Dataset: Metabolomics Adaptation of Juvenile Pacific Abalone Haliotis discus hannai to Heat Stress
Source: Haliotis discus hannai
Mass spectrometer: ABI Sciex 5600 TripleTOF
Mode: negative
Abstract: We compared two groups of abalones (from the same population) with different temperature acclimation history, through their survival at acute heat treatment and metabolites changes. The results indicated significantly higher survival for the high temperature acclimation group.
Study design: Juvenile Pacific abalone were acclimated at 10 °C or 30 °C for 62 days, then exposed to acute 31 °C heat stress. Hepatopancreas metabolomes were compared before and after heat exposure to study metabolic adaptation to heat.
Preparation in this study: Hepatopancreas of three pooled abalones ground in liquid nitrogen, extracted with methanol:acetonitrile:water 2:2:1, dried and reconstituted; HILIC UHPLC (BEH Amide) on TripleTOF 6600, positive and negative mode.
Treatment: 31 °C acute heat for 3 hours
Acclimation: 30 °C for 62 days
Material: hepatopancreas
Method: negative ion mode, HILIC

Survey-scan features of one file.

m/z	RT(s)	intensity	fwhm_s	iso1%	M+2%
343.044	396	2.8e3	3	-	-
328.934	396	1.7e3	11	-	-
326.930	396	1.6e3	17	-	-
145.021	397	1.4e4	4	-	-
337.057	397	9.5e3	3	13	-
625.288	397	9.4e3	4	27	7
549.152	397	4.0e3	3	-	-
480.207	397	3.7e3	3	-	-
721.364	397	2.5e3	5	38	-
250.953	397	1.4e3	16	-	-
660.224	397	1.4e3	3	-	-
324.928	397	1.4e3	16	-	-
615.213	398	1.2e4	4	22	9
631.210	398	2.7e3	4	-	-
467.210	398	2.0e3	4	-	-
481.227	398	1.8e3	5	29	-
583.147	398	2.3e3	9	25	-
481.068	399	1.5e3	3	-	-
535.253	399	1.3e3	3	-	-
278.101	401	9.3e3	6	12	-
975.468	401	2.6e3	5	50	16
495.137	401	2.4e3	5	-	-
274.117	401	2.3e3	3	-	-
559.216	401	2.2e3	5	30	-
661.217	401	2.0e3	6	-	-
504.190	401	6.1e3	4	46	-
351.074	401	5.8e3	3	13	-
674.244	401	5.4e3	4	27	10
243.039	401	3.3e3	6	-	-
322.108	401	2.7e3	3	29	-
1031.371	401	2.3e3	3	44	-
667.208	401	2.3e3	4	30	-
599.294	401	1.4e3	5	30	-
342.060	402	1.6e3	4	-	-
550.184	403	3.8e3	5	-	-
580.263	403	2.6e3	4	35	-
453.192	403	1.6e3	5	-	-
398.148	404	4.0e3	4	-	-
591.212	404	3.0e3	7	27	-
709.314	405	5.8e3	4	29	-
661.349	405	3.0e3	3	33	-
336.109	405	2.2e3	3	-	-
433.269	405	1.9e3	29	-	-
432.128	405	1.7e3	4	-	-
643.255	405	1.7e3	4	39	-
991.379	405	1.3e3	3	44	-
282.079	405	3.2e3	5	15	-
172.966	405	2.0e3	26	-	-
745.283	405	1.7e3	4	44	-
348.072	405	1.6e3	6	-	-
217.013	406	3.2e3	13	-	-
842.395	406	2.5e3	4	39	-
575.206	406	1.4e3	6	40	-
353.089	407	1.5e4	5	14	-
467.211	407	1.5e4	5	21	-
695.146	407	1.3e4	3	21	-
349.058	407	1.2e4	6	13	-
487.329	407	3.3e3	25	-	-
530.210	407	2.8e3	3	-	-
320.162	407	2.0e3	3	-	-
154.954	407	1.9e3	24	-	-
822.344	407	1.9e3	4	38	-
347.067	407	1.6e3	3	-	-
428.667	408	7.7e3	3	41	-
858.345	408	7.5e3	3	37	-
356.236	408	2.8e3	48	-	-
720.296	408	1.7e3	4	-	-
78.962	409	1.1e4	16	-	-
373.057	409	1.5e3	4	-	-
110.990	409	1.4e3	8	-	-
504.190	409	4.2e3	5	46	-
273.038	409	3.4e3	5	-	-
729.269	409	1.5e3	3	35	-
231.109	409	1.5e3	3	-	-
456.068	409	1.3e3	3	-	-
540.081	410	2.4e3	4	-	-
216.919	411	1.6e4	3	-	-
196.932	411	1.5e4	3	-	-
97.964	411	9.3e3	3	-	-
118.948	411	7.6e3	3	-	-
81.956	411	5.2e3	3	-	-
330.857	411	5.1e3	3	-	-
336.876	411	5.0e3	3	-	-
195.936	411	2.9e3	3	-	-
259.852	411	2.8e3	3	-	-
96.671	411	2.4e3	3	-	-
175.945	411	2.4e3	4	-	-
450.812	411	1.9e3	3	-	-
292.909	411	1.8e3	3	-	-
466.191	411	1.7e3	5	-	-
434.835	411	1.5e3	3	-	-
178.958	411	1.5e3	3	-	-
236.895	412	8.3e3	3	-	-
156.934	412	6.6e3	3	-	-
254.906	412	3.7e3	3	-	-
456.829	412	2.4e3	3	-	-
218.916	412	1.9e3	3	-	-
113.947	412	1.6e3	3	-	-
541.143	412	2.9e3	4	-	-
289.002	412	1.6e3	2	-	-
444.044	412	1.4e3	4	-	-
573.195	412	1.3e3	4	45	-
549.324	413	1.5e4	3	30	8
464.056	413	1.1e4	3	18	-
252.926	413	5.2e3	5	15	-
661.125	413	2.2e3	4	59	-
469.208	413	1.7e3	4	-	-
671.171	413	1.5e3	4	-	-
346.072	414	7.4e3	6	14	-
468.225	414	3.1e3	3	-	-
422.047	414	2.6e3	4	-	-
942.303	414	2.6e3	3	39	-
467.242	414	2.4e3	2	-	-
454.211	414	1.4e3	5	-	-
657.228	414	1.4e4	3	35	12
353.090	414	1.1e4	7	-	-
563.152	414	8.5e3	5	27	-
366.085	414	5.3e3	7	-	-
711.258	414	4.7e3	3	-	-
684.083	414	3.6e3	4	32	15
928.349	414	3.5e3	3	51	21
726.059	414	2.6e3	4	-	-
145.021	414	2.1e3	7	-	-
846.334	414	1.8e3	3	-	-
704.080	414	1.6e3	3	-	-
561.194	414	1.5e3	4	-	-
468.110	414	1.3e3	7	65	-
628.089	415	1.3e4	3	28	-
302.548	415	6.1e3	4	24	-
565.138	415	4.5e3	5	28	-
623.275	415	4.1e3	3	-	-
673.224	415	3.7e3	3	-	-
710.086	415	3.3e3	3	-	-
365.099	415	2.5e3	5	-	-
775.343	415	2.1e3	5	47	-
412.076	415	1.9e3	17	22	-
744.267	415	1.8e3	3	-	-
644.061	415	1.8e3	3	-	-
702.245	415	1.6e3	6	-	-
292.027	415	1.4e3	3	-	-
858.343	416	1.1e4	3	33	15
964.416	416	9.0e3	5	50	17
850.416	416	7.4e3	3	55	-
663.189	416	2.6e3	3	-	-
728.267	416	1.8e3	11	-	-
227.212	416	1.5e3	121	-	-
625.286	416	1.4e3	4	-	-
577.226	416	1.4e3	3	-	-
428.668	416	4.9e3	3	40	-
1065.203	416	2.8e3	3	-	-
1087.181	416	2.4e3	3	-	-
270.944	416	1.8e3	3	-	-
311.186	416	1.5e3	10	-	-
428.088	416	1.4e3	3	-	-
917.178	417	9.2e3	3	35	-
343.036	417	4.3e3	3	-	-
360.158	417	3.7e3	3	-	-
394.064	417	3.4e3	6	33	-
228.539	417	2.7e3	3	-	-
604.198	417	2.5e3	3	-	-
124.013	417	2.2e3	9	-	-
309.062	417	2.0e3	6	-	-
212.973	417	1.7e3	5	-	-
725.183	417	1.5e3	3	-	-
259.058	417	1.3e3	9	-	-
556.056	417	1.3e3	3	-	-
220.039	417	1.3e3	3	-	-
480.066	418	1.3e4	4	22	8
286.073	418	6.5e3	5	-	-
939.161	418	3.8e3	3	37	-
217.013	418	3.5e3	15	-	-
424.069	418	3.4e3	5	-	-
367.071	418	3.1e3	6	19	-
195.060	418	2.6e3	22	-	-
461.085	418	2.5e3	3	-	-
242.079	418	2.5e3	3	-	-
502.050	418	2.2e3	3	-	-
370.061	418	2.1e3	3	-	-
496.036	418	2.1e3	3	-	-
961.141	418	1.6e3	3	47	-
146.052	418	3.5e3	3	-	-
122.981	418	2.6e3	8	-	-
331.060	418	2.0e3	8	-	-
1053.458	418	1.8e3	3	60	-
807.287	418	1.6e3	4	39	-
898.346	418	1.5e3	3	-	-
374.177	418	1.4e3	3	-	-
565.264	420	4.3e3	3	-	-
432.267	420	3.9e3	7	-	-
916.391	420	3.9e3	3	-	-
260.137	420	1.7e3	4	-	-
172.966	420	1.5e3	3	-	-
371.101	420	7.5e3	4	-	-
516.219	420	3.8e3	3	-	-
711.331	420	3.8e3	3	36	-
663.232	420	3.3e3	10	30	-
756.227	420	2.1e3	6	31	-
431.197	420	1.4e3	5	-	-
695.218	420	1.3e3	3	-	-
609.256	421	7.2e3	4	27	-
720.296	421	3.0e3	4	41	-
747.262	421	2.5e3	4	40	-
595.277	421	1.7e3	3	-	-
568.264	421	1.6e3	3	-	-
462.114	421	1.4e3	4	-	-
820.315	421	1.4e3	6	-	-
417.184	421	1.3e3	6	-	-
282.042	422	7.7e3	4	13	-
703.157	422	6.3e3	3	29	-
745.210	422	3.1e3	4	-	-
625.129	422	2.4e3	6	-	-
917.174	422	2.0e3	3	-	-
523.096	422	1.6e3	3	-	-
138.986	422	1.3e3	6	-	-
193.044	423	6.0e3	4	-	-
455.052	423	4.1e3	4	-	-
421.081	423	3.3e3	3	-	-
274.070	423	3.0e3	4	-	-
842.266	423	1.7e3	3	51	-
449.046	423	1.6e3	4	-	-
487.124	423	7.4e3	3	23	-
675.129	423	7.3e3	3	-	-
481.702	423	5.6e3	4	47	-
697.314	423	5.1e3	4	-	-
547.148	423	4.6e3	3	30	-
229.022	423	4.1e3	8	-	-
428.048	423	3.7e3	3	-	-
923.386	423	3.6e3	4	34	11
534.137	423	3.2e3	4	33	-
478.111	423	2.9e3	3	-	-
401.024	423	2.7e3	4	27	-
744.264	423	1.9e3	4	-	-
173.017	423	1.9e3	7	-	-
803.298	423	1.7e3	3	-	-
345.028	423	1.4e3	5	-	-
647.098	423	1.4e3	4	-	-
242.078	424	8.1e3	3	-	-
179.064	424	2.2e3	12	-	-
183.039	424	1.7e3	4	-	-
868.272	424	1.6e3	4	-	-
378.045	425	7.8e3	7	15	6
524.237	425	3.8e3	3	23	-
845.289	425	3.8e3	4	34	19
601.137	425	3.5e3	4	20	-
1001.365	425	3.3e3	3	41	-
624.115	425	3.2e3	4	-	-
364.143	425	2.7e3	8	-	-
604.240	425	2.1e3	6	31	-
544.215	425	1.8e3	4	-	-
382.071	425	1.8e3	6	-	-
804.261	425	1.4e3	3	-	-
777.275	425	4.8e3	4	33	-
597.128	425	4.1e3	6	21	-
651.162	425	3.1e3	4	-	-
429.146	425	2.3e3	5	-	-
603.105	425	1.9e3	7	-	-
559.182	425	1.3e3	4	-	-
621.116	426	7.2e3	4	22	11
566.151	426	6.5e3	5	-	-
339.072	426	4.8e3	4	-	-
145.021	426	1.8e3	4	-	-
671.243	426	1.7e3	4	-	-
372.072	426	1.6e3	4	-	-
478.051	426	1.5e3	3	-	-
674.141	426	1.3e3	5	-	-
306.063	426	1.3e3	8	-	-
303.097	427	6.0e3	3	-	-
565.075	427	4.4e3	3	-	-
510.220	427	3.4e3	3	23	-
994.383	427	2.2e3	4	97	-
693.363	427	1.7e3	4	-	-
365.053	428	4.6e3	5	-	-
335.040	428	3.3e3	3	-	-
449.047	428	2.5e3	6	-	-
676.130	428	1.9e3	8	-	-
1102.502	428	1.8e3	4	59	-
338.088	428	1.7e3	4	-	-
710.147	428	1.7e3	3	-	-
491.068	428	1.5e3	3	-	-
373.056	428	8.7e3	4	13	-
711.143	428	7.3e3	3	-	-
291.050	428	5.1e3	5	-	-
349.058	428	4.5e3	4	-	-
298.083	428	4.3e3	3	-	-
455.052	428	3.4e3	4	-	-
725.140	428	3.2e3	3	-	-
855.268	428	3.2e3	3	-	-
451.002	428	2.9e3	3	-	-
319.046	428	2.8e3	9	27	-
896.299	428	2.7e3	4	37	15
131.040	428	2.3e3	4	-	-
523.095	428	1.8e3	4	-	-
250.157	428	1.7e3	51	-	-
371.100	429	4.4e3	3	-	-
610.197	429	2.3e3	7	-	-
337.098	429	2.2e3	4	-	-
697.186	429	1.8e3	6	-	-
621.257	429	1.7e3	3	-	-
924.389	429	1.5e3	3	-	-
249.987	429	1.4e3	59	-	-
194.914	429	1.3e3	55	-	-
233.165	429	1.3e3	114	-	-
347.056	430	3.9e3	3	-	-
312.072	430	2.5e3	5	-	-
768.357	430	2.0e3	10	-	-
325.132	430	1.9e3	4	-	-
289.033	430	1.8e3	5	-	-
988.468	430	3.8e3	4	46	-
421.082	430	2.0e3	5	-	-
404.124	431	9.3e3	4	14	-
401.148	431	2.5e3	4	-	-
607.214	432	5.7e3	4	23	8
992.410	432	3.1e3	3	33	-
699.202	432	1.5e3	4	-	-
495.088	432	1.3e3	5	-	-
566.185	433	1.4e4	5	-	-
503.186	433	9.7e3	7	20	-
563.211	433	3.8e3	7	31	-
688.303	433	2.0e3	4	37	-
338.057	433	2.0e3	7	-	-
161.053	433	1.7e3	8	-	-
383.135	433	1.6e3	6	-	-
539.168	433	1.4e3	5	-	-
339.073	434	4.0e3	4	-	-
579.245	434	2.6e3	2	-	-
931.359	434	2.0e3	3	40	-
727.326	434	1.5e3	4	34	-
457.069	434	4.6e3	7	-	-
846.343	435	6.4e3	4	39	10
478.050	435	3.3e3	4	-	-
697.186	435	2.0e3	9	28	14
914.339	435	1.8e3	4	71	-
569.170	435	1.5e3	5	-	-
673.221	436	4.3e3	4	27	14
1102.500	436	2.5e3	3	52	20
966.352	436	1.4e3	4	38	-
1142.459	437	2.5e3	3	44	19
610.198	438	3.7e3	3	25	11
501.171	438	1.3e3	9	-	-
757.303	438	1.8e3	7	34	-
474.079	439	3.2e3	6	18	-
259.035	439	2.2e3	5	-	-
336.032	441	1.3e3	12	-	-
399.110	441	1.4e4	8	19	11
275.102	442	6.5e3	4	11	-
846.342	442	2.7e3	4	-	-
566.186	444	1.3e4	8	21	7
503.186	444	1.2e4	7	21	6
495.088	444	6.9e3	3	21	-
341.124	444	2.7e3	8	-	-
628.208	444	1.5e3	8	26	-
368.102	445	2.4e3	5	-	-
539.164	445	1.7e3	8	22	32
391.068	445	1.6e3	3	-	-
733.270	445	2.6e3	3	47	-
859.286	447	1.8e3	4	31	16
753.282	447	1.3e3	9	34	-
615.256	448	1.7e3	4	27	-
709.198	449	2.2e3	4	28	-
474.078	449	2.3e3	5	-	-
498.080	449	2.2e3	5	-	-
289.129	449	2.2e3	5	-	-
869.326	450	2.4e3	3	34	-
516.355	451	1.8e3	55	-	-
629.273	452	3.1e3	4	26	-
468.152	452	3.0e3	3	-	-
821.420	452	1.7e3	4	38	-
620.148	453	2.9e3	5	29	-
369.084	454	8.6e3	4	18	6
433.269	455	2.1e3	38	-	-
1119.480	456	2.2e3	3	61	18
663.234	456	1.9e3	6	33	-
941.377	456	4.1e3	5	43	15
470.182	456	1.4e3	6	13	-
775.881	456	1.4e3	4	-	-
505.143	457	1.5e4	5	19	9
846.345	457	4.0e3	4	37	13
425.101	458	7.9e3	5	15	10
513.134	458	3.3e3	3	-	-
259.035	458	1.9e3	6	-	-
367.070	458	1.5e3	8	-	-
1042.488	459	2.1e3	5	58	21
320.161	459	2.5e3	92	-	-
888.294	459	1.6e3	8	38	-
496.119	460	2.9e3	3	-	-
497.106	461	3.3e3	3	-	-
592.212	461	2.6e3	3	51	-
985.463	461	1.7e3	4	52	16
825.296	462	1.7e3	9	40	-
467.091	462	1.4e3	12	-	-
479.174	463	7.3e3	5	20	7
891.385	463	1.3e3	4	90	-
548.680	463	1.8e3	3	-	-
832.140	465	9.4e3	3	-	-
854.123	465	1.5e3	3	-	-
772.260	466	7.0e3	4	27	-
497.101	467	1.9e3	5	22	-
433.253	467	1.6e3	11	-	-
893.303	467	1.4e3	3	-	-
404.150	467	1.3e3	6	-	-
